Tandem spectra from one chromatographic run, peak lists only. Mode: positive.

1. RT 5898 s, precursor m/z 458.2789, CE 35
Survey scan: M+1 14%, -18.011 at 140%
mz,intensity
440.3651,100
441.3825,92
426.7893,37
391.3951,30
427.4088,30
439.2347,23
207.1520,23
425.4869,19
204.8726,14
315.1720,14

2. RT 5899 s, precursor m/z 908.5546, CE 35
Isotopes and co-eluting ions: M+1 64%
mz,intensity
891.5224,100
787.4775,54
699.3770,12
339.2850,11
609.2689,11
849.1544,11
430.0069,10
489.4268,9
487.5832,8
697.3355,6

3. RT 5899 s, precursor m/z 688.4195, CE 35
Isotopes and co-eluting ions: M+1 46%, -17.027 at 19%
mz,intensity
671.2308,100
672.3104,94
568.1700,75
567.1909,73
463.2042,11
373.0925,6
477.9902,5
403.6702,5
397.0219,4
388.7517,4

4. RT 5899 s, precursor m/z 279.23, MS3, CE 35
mz,intensity
221.1704,100
261.3932,92
182.4842,44
172.4139,43
203.6087,39
237.2302,31
120.9211,29
95.0298,27
107.1000,22
219.3107,20

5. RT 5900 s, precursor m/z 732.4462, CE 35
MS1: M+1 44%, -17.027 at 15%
mz,intensity
715.2886,100
611.3497,88
507.2869,8
610.7132,7
417.1085,4
567.2708,3
477.1813,3
713.9349,3
375.0726,2
523.1553,1

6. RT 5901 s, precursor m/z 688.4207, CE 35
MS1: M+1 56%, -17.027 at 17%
mz,intensity
567.1815,100
671.1728,86
672.1749,73
568.1873,66
464.3098,8
463.3142,5
225.2773,5
374.2529,5
635.6398,4
506.4706,3

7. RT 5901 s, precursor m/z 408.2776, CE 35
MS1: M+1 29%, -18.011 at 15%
mz,intensity
171.0119,100
377.3940,95
342.8622,52
391.4555,47
339.0513,42
373.0976,38
176.8620,35
350.4080,29
297.2665,20
359.2900,20

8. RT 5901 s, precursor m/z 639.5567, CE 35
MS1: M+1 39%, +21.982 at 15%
mz,intensity
389.3630,100
621.7125,66
405.8704,21
190.8865,19
611.6019,17
510.5698,16
407.1205,14
420.3295,13
583.7168,11
509.2873,10

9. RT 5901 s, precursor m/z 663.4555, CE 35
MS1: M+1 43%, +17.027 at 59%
mz,intensity
607.4238,100
551.3646,48
495.2642,3
645.6660,3
378.9607,2
536.6682,1

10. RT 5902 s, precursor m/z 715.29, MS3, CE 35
mz,intensity
611.2972,100
507.2457,24
671.3511,5
401.5296,4
476.8101,4
522.8505,4
188.9359,3
445.5805,2
567.1093,2
433.1073,2

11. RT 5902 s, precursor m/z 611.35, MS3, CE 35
mz,intensity
507.2335,100
400.8268,18
313.1315,13
373.3896,10
419.0301,8
225.3375,7
523.1702,7
567.4373,6
339.7854,5
176.9816,5

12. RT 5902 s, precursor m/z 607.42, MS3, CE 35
mz,intensity
551.3956,100
495.4417,32

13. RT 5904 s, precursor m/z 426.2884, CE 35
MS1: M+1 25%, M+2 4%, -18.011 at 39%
mz,intensity
408.3812,100
405.3250,99
390.8800,42
211.2633,38
281.1010,36
409.4206,25
306.1027,24
169.0506,23
220.8912,22
309.3484,21

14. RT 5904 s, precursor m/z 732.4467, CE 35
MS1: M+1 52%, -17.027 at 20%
mz,intensity
715.3328,100
611.3032,76
507.3674,10
714.5866,4
521.1080,3
477.3323,3
713.6490,2
608.8350,2
635.5887,2
646.4412,2

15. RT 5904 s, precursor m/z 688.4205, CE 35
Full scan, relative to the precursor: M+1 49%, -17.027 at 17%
mz,intensity
671.2346,100
672.3312,88
567.2312,62
568.2833,50
463.2186,7
464.3984,4
480.1993,3
374.3102,2
657.8998,2
627.6001,2

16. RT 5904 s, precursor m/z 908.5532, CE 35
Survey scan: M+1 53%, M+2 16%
mz,intensity
891.3442,100
787.4067,36
786.7816,15
329.1135,13
705.8478,11
743.3257,10
477.2265,8
555.3422,7
683.3353,7
593.2308,6

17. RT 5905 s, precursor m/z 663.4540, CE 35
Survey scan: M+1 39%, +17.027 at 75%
mz,intensity
607.3948,100
551.2486,36
578.3187,3
435.2150,1
398.4912,1
529.5552,1
385.4545,1

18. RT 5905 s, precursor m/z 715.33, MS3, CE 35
mz,intensity
611.2543,100
507.4956,21
417.0126,6
373.0199,6
253.2718,5
567.5793,5
627.1788,5
329.1632,3
609.4119,2
521.2379,2

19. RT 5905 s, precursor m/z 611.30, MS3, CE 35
mz,intensity
507.3408,100
523.5300,7
373.4358,6
297.2281,5
375.5890,5
593.3730,5
463.6337,4
211.0864,4
401.1590,3
567.3876,3

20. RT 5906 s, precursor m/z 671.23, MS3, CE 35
mz,intensity
567.3254,100
565.3781,17
523.2731,5
373.4967,4
462.7561,3

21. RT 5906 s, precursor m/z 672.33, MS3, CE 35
mz,intensity
568.1131,100
566.8298,15
653.5911,15
265.1234,12
568.8713,6
505.3350,6
434.0661,6
477.3028,5
299.8594,2

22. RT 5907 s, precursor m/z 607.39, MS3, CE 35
mz,intensity
551.3337,100
495.4304,34
551.9380,1

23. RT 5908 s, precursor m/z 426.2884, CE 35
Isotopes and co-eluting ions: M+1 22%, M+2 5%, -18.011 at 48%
mz,intensity
408.2694,100
282.3160,37
298.0771,31
398.3919,25
149.1613,22
193.0462,17
378.1172,16
377.4181,16
342.3247,13
131.1336,13

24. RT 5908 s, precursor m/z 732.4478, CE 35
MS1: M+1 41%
mz,intensity
715.3057,100
611.3085,60
697.2614,8
506.8789,4
609.3008,4
671.1598,4
503.4281,4
419.4146,3
477.6933,3
678.7761,3

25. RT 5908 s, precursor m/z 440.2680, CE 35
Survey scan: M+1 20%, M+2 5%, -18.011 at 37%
mz,intensity
422.1239,100
408.3802,13
178.8335,13
245.1694,12
218.9781,12
217.1433,11
254.0496,10
262.2612,10
423.0999,9
413.2319,9

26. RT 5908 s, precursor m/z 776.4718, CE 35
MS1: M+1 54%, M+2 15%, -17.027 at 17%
mz,intensity
759.3136,100
655.3670,79
758.6703,13
551.3924,12
329.3586,10
715.5018,7
547.3456,6
632.5378,5
744.8652,5
567.2085,4

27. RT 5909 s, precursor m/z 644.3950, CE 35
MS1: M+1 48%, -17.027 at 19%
mz,intensity
627.1476,100
523.2272,37
583.1865,13
419.1350,9
625.2401,6
600.4493,5
469.8197,4
522.5175,3
521.0837,2
564.3399,2

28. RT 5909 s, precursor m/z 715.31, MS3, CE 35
mz,intensity
611.2269,100
329.3110,15
507.2200,12
567.3161,9
608.8441,7
678.5434,6
696.5661,5
433.4068,5
616.4589,5
312.1909,5

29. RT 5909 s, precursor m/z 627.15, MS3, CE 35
mz,intensity
523.1251,100
419.1006,41
331.1318,13
301.0368,7
608.6752,5
396.2192,5
479.7875,3
583.5405,3
523.7817,2
417.3798,2

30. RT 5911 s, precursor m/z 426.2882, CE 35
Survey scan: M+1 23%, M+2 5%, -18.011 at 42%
mz,intensity
407.8728,100
408.6722,31
409.4241,14
138.9146,11
180.9720,9
379.3457,9
385.1899,8
243.3027,8
262.9947,7
272.0137,7

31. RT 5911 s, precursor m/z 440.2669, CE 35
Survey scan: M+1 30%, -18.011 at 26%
mz,intensity
422.3829,100
421.7180,48
277.0901,19
135.0438,15
425.4004,11
384.2396,9
187.0369,9
159.0729,9
252.8937,8
394.9914,7

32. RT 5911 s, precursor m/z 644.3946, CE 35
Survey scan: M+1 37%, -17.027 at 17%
mz,intensity
627.2892,100
523.2661,79
522.6514,9
419.1993,6
459.1285,3
578.5850,3
612.1292,2
479.2206,2
520.8289,2
552.1168,1

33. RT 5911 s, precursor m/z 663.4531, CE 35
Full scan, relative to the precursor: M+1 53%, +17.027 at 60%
mz,intensity
607.3854,100
551.3904,37
495.4058,12
615.5015,2
345.2604,1

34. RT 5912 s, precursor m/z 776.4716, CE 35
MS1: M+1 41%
mz,intensity
759.2390,100
655.2999,78
715.2535,4
611.1971,3
547.3256,3
551.2050,2
523.2923,2
549.3009,2
373.2221,2
521.3254,2

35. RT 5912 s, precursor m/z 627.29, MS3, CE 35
mz,intensity
523.1987,100
419.3297,16
565.4190,5
371.1336,3
257.0787,2
301.1362,2
373.6461,2
329.5783,1
227.0776,1

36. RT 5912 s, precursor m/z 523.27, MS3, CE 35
mz,intensity
419.2910,100
504.3258,10
315.3206,7
373.1854,5
221.1311,2

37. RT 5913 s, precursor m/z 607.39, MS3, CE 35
mz,intensity
551.4424,100
495.2750,26

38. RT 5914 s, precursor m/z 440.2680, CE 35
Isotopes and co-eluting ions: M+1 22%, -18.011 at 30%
mz,intensity
422.3940,100
421.7105,37
339.3252,36
404.9348,34
386.6747,31
297.1989,15
211.1042,15
304.1345,13
399.3165,13
201.2326,11

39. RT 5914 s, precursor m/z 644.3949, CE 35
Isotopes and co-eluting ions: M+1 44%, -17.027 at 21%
mz,intensity
627.2596,100
523.2117,72
419.1524,17
613.2792,4
572.0456,4
625.7066,3
300.7794,3
583.4655,3
383.4353,2
577.3987,2

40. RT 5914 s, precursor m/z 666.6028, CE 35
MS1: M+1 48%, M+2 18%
mz,intensity
649.8116,100
553.2847,69
648.7185,64
612.1809,63
594.6509,61
617.4600,57
319.1692,57
610.5703,56
609.5695,45
554.0683,35

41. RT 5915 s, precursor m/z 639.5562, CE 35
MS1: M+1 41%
mz,intensity
389.4470,100
621.3769,46
622.1398,45
369.2145,23
371.3597,16
429.3259,16
511.0473,15
405.9044,14
397.7597,13
611.7911,13

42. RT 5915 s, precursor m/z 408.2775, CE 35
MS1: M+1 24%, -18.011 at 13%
mz,intensity
377.1172,100
389.8808,82
341.2800,68
391.2673,67
372.8598,31
142.9734,31
259.3073,22
132.9480,21
180.1243,17
358.9882,17

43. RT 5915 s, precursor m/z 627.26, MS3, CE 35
mz,intensity
523.2244,100
419.1802,17
528.5348,4
375.3602,2
226.9832,2
329.2724,2
257.4186,2
266.9281,1

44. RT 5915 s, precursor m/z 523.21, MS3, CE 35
mz,intensity
419.1262,100
315.1815,14
373.2255,11
233.0890,2
227.2106,2
417.2791,2
209.3441,2
479.1845,1

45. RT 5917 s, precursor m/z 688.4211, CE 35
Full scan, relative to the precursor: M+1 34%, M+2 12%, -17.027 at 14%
mz,intensity
671.2319,100
567.2174,80
463.1622,7
373.2410,3
653.1245,3
551.5624,2
669.7038,2
567.9924,2
638.4550,2
441.3231,1

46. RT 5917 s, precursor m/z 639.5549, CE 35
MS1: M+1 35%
mz,intensity
389.2440,100
621.4374,83
371.0428,34
493.7829,29
611.6138,24
407.0779,23
509.3881,14
272.9564,13
533.5579,12
443.3583,11

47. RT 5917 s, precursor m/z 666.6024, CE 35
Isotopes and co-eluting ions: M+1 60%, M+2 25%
mz,intensity
553.2865,100
609.3681,45
649.1806,37
597.0226,30
603.3228,30
479.1941,29
554.4397,27
617.2614,27
570.7844,25
610.5570,25

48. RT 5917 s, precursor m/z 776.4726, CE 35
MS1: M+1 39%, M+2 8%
mz,intensity
759.1741,100
655.3795,74
551.1278,8
567.3817,5
329.1959,4
716.4667,4
547.4305,4
758.0306,3
653.4110,3
313.1486,3

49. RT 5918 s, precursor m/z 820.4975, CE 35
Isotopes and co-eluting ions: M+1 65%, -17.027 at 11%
mz,intensity
803.2772,100
699.2922,69
595.2092,6
521.0129,5
477.3568,5
295.0711,5
251.2038,5
742.9664,4
433.0919,4
655.5321,4

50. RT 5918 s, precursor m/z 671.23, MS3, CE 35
mz,intensity
525.5489,100
567.2394,89
616.1464,29

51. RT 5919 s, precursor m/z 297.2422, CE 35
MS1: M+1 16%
mz,intensity
279.2719,100
239.0649,25
261.1016,14
281.1071,14
197.0886,12
225.2161,7
108.9702,4
243.1132,4
249.0208,3
205.2531,3

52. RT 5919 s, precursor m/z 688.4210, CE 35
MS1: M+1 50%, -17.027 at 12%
mz,intensity
671.1985,100
567.4139,61
566.7960,23
463.2062,14
355.4121,5
626.7404,4
669.8783,3
425.9279,3
521.2046,3
638.0985,2

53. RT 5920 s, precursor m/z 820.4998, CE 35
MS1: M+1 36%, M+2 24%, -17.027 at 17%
mz,intensity
699.2775,100
803.1672,86
477.2034,8
595.1890,8
371.2321,8
459.5267,7
375.0027,6
759.4557,6
506.8478,6
341.2771,5

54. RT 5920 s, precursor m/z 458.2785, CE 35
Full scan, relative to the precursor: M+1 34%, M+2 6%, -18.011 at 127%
mz,intensity
439.7968,100
409.0251,53
184.9160,43
441.2542,40
412.4826,27
326.3660,22
442.9969,22
414.7414,20
181.1120,18
167.0240,16

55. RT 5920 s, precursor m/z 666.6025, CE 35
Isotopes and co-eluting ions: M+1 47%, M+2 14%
mz,intensity
648.4233,100
599.8011,37
617.2345,28
534.8093,28
610.4839,27
609.3288,26
575.8265,25
275.1842,25
647.3887,23
413.3208,19

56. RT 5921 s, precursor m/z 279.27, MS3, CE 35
mz,intensity
221.2664,100
261.2079,75
237.2512,71
203.2152,54
243.0465,36
197.1836,26
137.0840,20
185.1469,17
151.1506,14
223.2368,13

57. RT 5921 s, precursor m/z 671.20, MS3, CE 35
mz,intensity
567.0985,100
463.2510,29
420.3915,7

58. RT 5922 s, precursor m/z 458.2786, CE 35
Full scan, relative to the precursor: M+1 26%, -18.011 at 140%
mz,intensity
440.4405,100
409.2111,50
441.2208,45
439.4098,42
426.6597,34
367.3204,26
394.2303,21
205.9613,15
291.0055,15
285.2382,14

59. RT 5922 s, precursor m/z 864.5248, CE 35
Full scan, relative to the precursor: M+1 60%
mz,intensity
847.3571,100
743.2154,37
639.0533,9
477.2775,8
329.0967,5
696.7781,4
535.1466,4
520.9969,4
329.7077,4
741.4675,3

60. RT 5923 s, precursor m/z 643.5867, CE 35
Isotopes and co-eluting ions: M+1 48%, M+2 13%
mz,intensity
608.7213,100
579.1349,62
462.9236,53
418.1569,51
225.0732,50
543.2197,43
626.5991,43
593.9588,35
560.3873,25
625.8627,23

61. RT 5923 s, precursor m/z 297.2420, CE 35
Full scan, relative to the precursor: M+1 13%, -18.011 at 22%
mz,intensity
279.2129,100
239.2245,26
196.9882,11
211.1243,7
255.1653,5
261.1870,4
139.0035,4
243.0359,4
281.2540,2
150.9052,2

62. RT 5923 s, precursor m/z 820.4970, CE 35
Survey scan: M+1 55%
mz,intensity
803.1973,100
699.3642,78
611.3378,22
329.0930,17
774.7723,13
479.3415,9
477.2800,7
371.2211,6
756.3969,5
315.1581,4

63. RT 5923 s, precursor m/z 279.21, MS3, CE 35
mz,intensity
261.2098,100
221.0870,93
243.2347,86
219.2452,54
182.6599,47
206.8983,38
185.1311,37
237.3763,36
203.1533,32
149.0384,31

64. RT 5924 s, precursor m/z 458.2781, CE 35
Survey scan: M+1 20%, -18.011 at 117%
mz,intensity
440.3400,100
409.2443,43
441.2855,38
427.1937,26
384.3542,16
405.4094,15
422.0419,15
391.7155,14
373.3450,12
383.0334,12

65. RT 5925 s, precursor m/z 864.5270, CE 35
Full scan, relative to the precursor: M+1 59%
mz,intensity
847.3908,100
743.2328,59
477.2214,18
611.3530,16
609.4638,12
520.8010,11
639.6448,9
820.9711,6
846.5735,6
551.6204,6

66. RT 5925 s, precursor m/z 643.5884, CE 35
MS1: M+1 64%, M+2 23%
mz,intensity
625.2706,100
372.3248,34
457.4508,28
540.3940,27
448.3673,26
395.2283,16
371.2533,16
607.4966,16
626.0776,14
602.5153,12

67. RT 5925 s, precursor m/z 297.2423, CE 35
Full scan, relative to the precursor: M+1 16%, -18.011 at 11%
mz,intensity
279.2388,100
239.0865,18
197.1392,6
211.0880,5
261.0544,4
243.0426,4
169.0669,4
280.9781,3
257.1528,3
203.0454,2

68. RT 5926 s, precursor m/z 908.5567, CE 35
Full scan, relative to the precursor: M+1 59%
mz,intensity
891.2791,100
787.2704,58
329.3438,23
743.2050,10
371.3201,10
462.9822,8
683.2444,8
626.4556,8
417.4105,8
396.7578,7

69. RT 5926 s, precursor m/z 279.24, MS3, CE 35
mz,intensity
221.1612,100
261.2727,91
94.9037,24
237.3363,21
203.3219,20
110.8571,18
183.0285,16
93.1915,14
151.3186,13
209.1286,10

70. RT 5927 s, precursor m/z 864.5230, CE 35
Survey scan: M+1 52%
mz,intensity
847.3975,100
743.4081,31
846.7884,23
329.2498,15
251.0408,12
804.4785,11
327.0517,9
523.3492,8
639.0293,8
611.1414,7

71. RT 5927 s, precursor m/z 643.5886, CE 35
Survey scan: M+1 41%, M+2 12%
mz,intensity
625.4974,100
443.8159,97
286.2845,86
363.3521,77
573.3635,59
369.3030,36
446.6896,33
611.9542,29

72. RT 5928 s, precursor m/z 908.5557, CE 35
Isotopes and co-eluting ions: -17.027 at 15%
mz,intensity
891.3263,100
787.3318,49
329.2916,29
477.5082,14
681.0910,10
786.6684,9
567.3870,6
664.4235,6
611.2435,6
803.4833,6

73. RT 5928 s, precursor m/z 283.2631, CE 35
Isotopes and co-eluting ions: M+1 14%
mz,intensity
265.1843,100
211.1659,10
154.9898,10
109.1362,9
97.0855,8
162.9838,6
171.0561,5
120.9387,5
92.9610,5
135.1601,4

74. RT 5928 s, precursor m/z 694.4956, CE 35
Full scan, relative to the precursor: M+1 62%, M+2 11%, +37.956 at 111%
mz,intensity
663.4868,100
607.2481,5
609.6476,2
266.1446,2
677.0702,1
389.2567,1

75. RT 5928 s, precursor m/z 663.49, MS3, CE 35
mz,intensity
607.3461,100
551.2319,40
495.2557,11
552.0676,3

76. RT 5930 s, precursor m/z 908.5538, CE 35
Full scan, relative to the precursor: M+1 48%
mz,intensity
891.3480,100
787.3837,40
432.3729,11
329.3865,9
477.3576,9
890.3889,9
683.2355,9
718.4294,7
549.2281,7
652.6323,5

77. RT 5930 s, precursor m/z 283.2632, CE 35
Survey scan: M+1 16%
mz,intensity
265.3213,100
224.8757,15
121.0258,15
108.9843,12
135.0182,10
239.0804,8
115.0381,8
107.0374,7
91.0338,6
169.1951,6

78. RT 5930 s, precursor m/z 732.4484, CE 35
mz,intensity
715.3152,100
611.3133,47
567.4501,7
507.1620,5
329.2039,4
713.6859,4
505.0062,4
702.8393,3
384.1616,3
515.9553,3

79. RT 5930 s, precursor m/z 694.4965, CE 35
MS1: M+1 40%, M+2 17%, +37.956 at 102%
mz,intensity
663.4344,100
676.7485,3
607.4398,2
650.5982,2
675.4484,2
522.4868,1
514.0901,1

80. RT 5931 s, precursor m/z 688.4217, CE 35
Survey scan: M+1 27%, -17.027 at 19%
mz,intensity
671.2408,100
567.1002,65
463.3073,16
536.5027,8
670.0356,6
287.9760,5
657.5480,5
523.0192,4
504.7300,3
653.6107,3

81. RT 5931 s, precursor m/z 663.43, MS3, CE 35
mz,intensity
607.3080,100
551.3441,44

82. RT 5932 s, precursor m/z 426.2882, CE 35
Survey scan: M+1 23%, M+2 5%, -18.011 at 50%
mz,intensity
408.1468,100
390.9420,92
395.0806,55
339.4059,55
387.8523,25
238.0267,23
258.9871,22
248.1688,16
200.7994,14
256.9875,12

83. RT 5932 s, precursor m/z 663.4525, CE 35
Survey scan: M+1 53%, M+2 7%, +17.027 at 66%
mz,intensity
607.3574,100
551.3963,48
495.4442,3
645.6067,2
581.4769,2
575.6387,1
452.4497,1
646.3908,1

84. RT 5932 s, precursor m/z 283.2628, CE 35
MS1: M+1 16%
mz,intensity
265.2157,100
247.2734,49
135.0149,15
149.0508,14
185.1575,12
165.0350,11
225.0132,8
125.0126,7
121.1362,7
94.9983,6

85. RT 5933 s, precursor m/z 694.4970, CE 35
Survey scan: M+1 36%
mz,intensity
663.4532,100
607.1179,6
677.4847,2
465.1921,1

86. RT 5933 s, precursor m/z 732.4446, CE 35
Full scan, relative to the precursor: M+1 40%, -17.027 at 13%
mz,intensity
715.4011,100
611.0691,82
714.7640,33
531.3492,7
375.0062,6
665.2413,6
713.1964,5
477.4233,5
595.0132,5
588.4796,4

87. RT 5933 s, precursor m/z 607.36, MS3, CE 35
mz,intensity
551.2908,100
495.4092,27
551.9307,3
184.2696,1

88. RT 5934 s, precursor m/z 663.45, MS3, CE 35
mz,intensity
607.4008,100
551.3195,58
178.8979,1

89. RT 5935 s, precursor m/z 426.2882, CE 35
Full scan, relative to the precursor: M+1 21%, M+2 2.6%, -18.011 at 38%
mz,intensity
408.6864,100
399.4669,26
366.0205,18
357.4122,17
226.9168,13
271.9365,13
178.8984,12
132.9654,11
147.0104,10
281.0022,10

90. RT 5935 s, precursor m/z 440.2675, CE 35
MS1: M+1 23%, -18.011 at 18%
mz,intensity
422.1586,100
404.8927,36
351.3623,36
423.2585,29
282.8853,25
141.0869,16
335.2000,14
386.7118,13
404.0391,12
263.2318,11

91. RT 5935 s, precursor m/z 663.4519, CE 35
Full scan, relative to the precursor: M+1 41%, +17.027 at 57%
mz,intensity
607.4238,100
551.3835,43
495.4980,3
403.4345,1
351.2229,1

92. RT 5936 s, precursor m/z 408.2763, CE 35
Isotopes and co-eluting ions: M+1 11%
mz,intensity
377.3428,100
390.2243,30
341.1709,18
391.3603,17
373.4524,17
337.3121,16
180.8011,14
372.2548,11
343.2235,10
355.3218,10

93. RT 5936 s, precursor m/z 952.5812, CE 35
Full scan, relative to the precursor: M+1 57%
mz,intensity
935.1349,100
831.3358,99
936.0057,46
727.2802,25
655.4391,19
875.6901,11
916.3662,10
435.2125,8
621.4652,8
329.0804,7

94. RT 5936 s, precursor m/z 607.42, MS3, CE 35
mz,intensity
551.3173,100
495.3704,28

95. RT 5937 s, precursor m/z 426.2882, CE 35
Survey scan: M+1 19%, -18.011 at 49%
mz,intensity
407.9876,100
380.2268,42
395.2444,33
196.2035,29
210.8583,28
391.0648,27
328.2693,25
396.1791,22
215.1816,21
372.9277,20

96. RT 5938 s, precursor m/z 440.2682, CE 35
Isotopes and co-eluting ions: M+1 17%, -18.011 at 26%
mz,intensity
422.2530,100
390.9938,23
408.2773,20
398.9937,14
283.1019,12
151.1873,11
405.3997,10
365.8733,9
420.0865,9
424.4111,8

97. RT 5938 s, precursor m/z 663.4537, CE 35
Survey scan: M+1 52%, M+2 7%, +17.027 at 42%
mz,intensity
607.4201,100
551.3476,41
495.2288,8
645.4987,3
507.2001,1
572.2871,1
632.3495,1

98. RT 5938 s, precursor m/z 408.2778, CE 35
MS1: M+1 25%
mz,intensity
377.3929,100
390.1631,98
341.3904,56
357.1774,31
391.2611,31
296.8788,24
372.9461,24
264.2075,18
359.3027,16
254.9753,16

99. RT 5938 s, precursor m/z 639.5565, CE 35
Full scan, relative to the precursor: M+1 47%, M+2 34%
mz,intensity
621.5829,100
389.4199,89
611.6379,54
369.3829,49
216.8508,23
487.3643,22
406.8184,20
553.7672,18
324.0947,16
200.9609,14

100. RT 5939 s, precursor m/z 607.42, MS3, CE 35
mz,intensity
551.2766,100
495.3924,34

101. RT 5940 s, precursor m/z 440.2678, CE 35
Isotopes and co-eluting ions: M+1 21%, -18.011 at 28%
mz,intensity
422.3272,100
353.2960,53
421.3185,30
391.0378,22
211.1403,19
415.1066,19
403.7502,18
358.7676,18
379.8678,16
158.8425,15

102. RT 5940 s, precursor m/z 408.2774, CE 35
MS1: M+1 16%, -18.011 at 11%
mz,intensity
390.2416,100
377.3793,69
391.1348,65
343.2167,41
336.1987,19
195.1454,16
374.2087,16
251.1982,15
243.2787,15
249.0072,14

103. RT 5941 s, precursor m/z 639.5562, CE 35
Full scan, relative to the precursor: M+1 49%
mz,intensity
621.5123,100
389.3886,73
611.6937,27
371.3973,18
622.3720,17
406.4588,14
579.5844,14
407.1954,9
506.4430,7
331.7327,7

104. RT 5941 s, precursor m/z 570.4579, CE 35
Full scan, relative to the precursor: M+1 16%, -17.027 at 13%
mz,intensity
553.4301,100
552.7560,23
330.8788,12
227.2453,7
371.3145,7
327.3623,5
434.9076,4
509.4288,4
503.4286,3
520.9581,3

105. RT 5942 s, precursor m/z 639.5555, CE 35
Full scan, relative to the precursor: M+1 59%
mz,intensity
621.3932,100
389.2156,56
407.1985,20
371.1967,11
611.4411,10
327.4012,9
430.4078,9
425.0883,9
416.6978,5
463.0298,5

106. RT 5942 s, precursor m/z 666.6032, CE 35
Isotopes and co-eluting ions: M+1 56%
mz,intensity
648.6292,100
610.4867,67
617.4473,56
609.8669,48
504.4748,36
496.1797,35
554.0508,34
498.2111,25
620.9865,23
635.0920,19

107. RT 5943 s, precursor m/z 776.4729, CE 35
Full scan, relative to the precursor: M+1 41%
mz,intensity
655.3347,100
759.3807,66
758.7652,16
716.3382,8
757.3075,8
477.2238,8
671.2092,6
461.5026,5
521.3642,4
507.2376,3

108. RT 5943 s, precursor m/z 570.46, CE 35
mz,intensity
553.3359,100
330.9097,7
371.2965,6
534.7758,4
539.1057,3
407.2466,3
227.1437,3
314.9758,2
353.2913,2
425.3744,2

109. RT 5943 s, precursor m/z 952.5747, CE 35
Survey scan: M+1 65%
mz,intensity
935.3618,100
936.2288,27
831.4099,11
871.3008,9
520.9795,7
727.1815,6
697.6238,6
329.1712,5
737.4131,5
480.3275,4

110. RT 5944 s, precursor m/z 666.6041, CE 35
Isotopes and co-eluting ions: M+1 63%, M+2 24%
mz,intensity
610.5934,100
648.8701,66
617.5416,40
631.5262,39
609.6349,27
553.4813,25
188.8374,22
597.4647,21
447.3544,19
403.1150,19

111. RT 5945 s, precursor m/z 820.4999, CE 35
mz,intensity
803.3646,100
699.4023,36
549.3583,19
374.6505,14
328.9937,6
509.3574,6
419.1918,6
611.8503,5
760.9494,4

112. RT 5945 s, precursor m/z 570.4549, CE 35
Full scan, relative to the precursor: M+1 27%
mz,intensity
553.4016,100
331.0142,15
371.2344,11
521.5092,7
539.5522,7
552.2841,6
279.9854,5
520.5962,4
509.4677,4
335.3900,4

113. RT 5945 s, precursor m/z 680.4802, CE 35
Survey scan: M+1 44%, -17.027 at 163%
mz,intensity
531.7232,100
579.9355,88
527.9587,69
620.2988,36
631.4656,21
663.9191,14

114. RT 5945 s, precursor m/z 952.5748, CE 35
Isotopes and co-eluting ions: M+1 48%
mz,intensity
935.3379,100
936.2197,46
329.2290,35
697.3957,17
476.8674,14
831.5482,12
432.4793,11
638.8347,11
671.0832,11
567.2604,10

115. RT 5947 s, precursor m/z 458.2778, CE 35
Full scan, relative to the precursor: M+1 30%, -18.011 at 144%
mz,intensity
441.2904,100
440.3128,93
439.1470,62
279.3171,27
409.4927,26
205.0175,24
207.1318,22
176.8073,20
402.2872,19
371.3722,19

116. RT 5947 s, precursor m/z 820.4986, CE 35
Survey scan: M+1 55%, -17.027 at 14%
mz,intensity
803.2703,100
699.4472,62
698.8375,30
551.6769,13
785.2484,13
602.9610,11
595.5453,10
768.1237,9
610.5311,7
297.0673,5

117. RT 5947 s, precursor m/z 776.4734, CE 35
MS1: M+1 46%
mz,intensity
759.1990,100
655.3658,62
654.7469,11
624.6935,7
757.6808,5
329.2242,4
505.3019,4
353.0460,4
551.3710,3
253.2313,3

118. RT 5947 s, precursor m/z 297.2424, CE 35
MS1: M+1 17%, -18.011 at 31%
mz,intensity
279.2255,100
239.1080,11
197.0911,10
255.2667,4
261.3074,4
269.0249,4
221.2658,3
211.1818,3
280.2620,3
243.0162,3

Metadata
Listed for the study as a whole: food metagenome, blank sample
Mass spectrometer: LTQ-FT (Thermo Fisher Scientific)
Sample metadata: food: Lactic acid bacteria beverages; organism: food metagenome
Dataset: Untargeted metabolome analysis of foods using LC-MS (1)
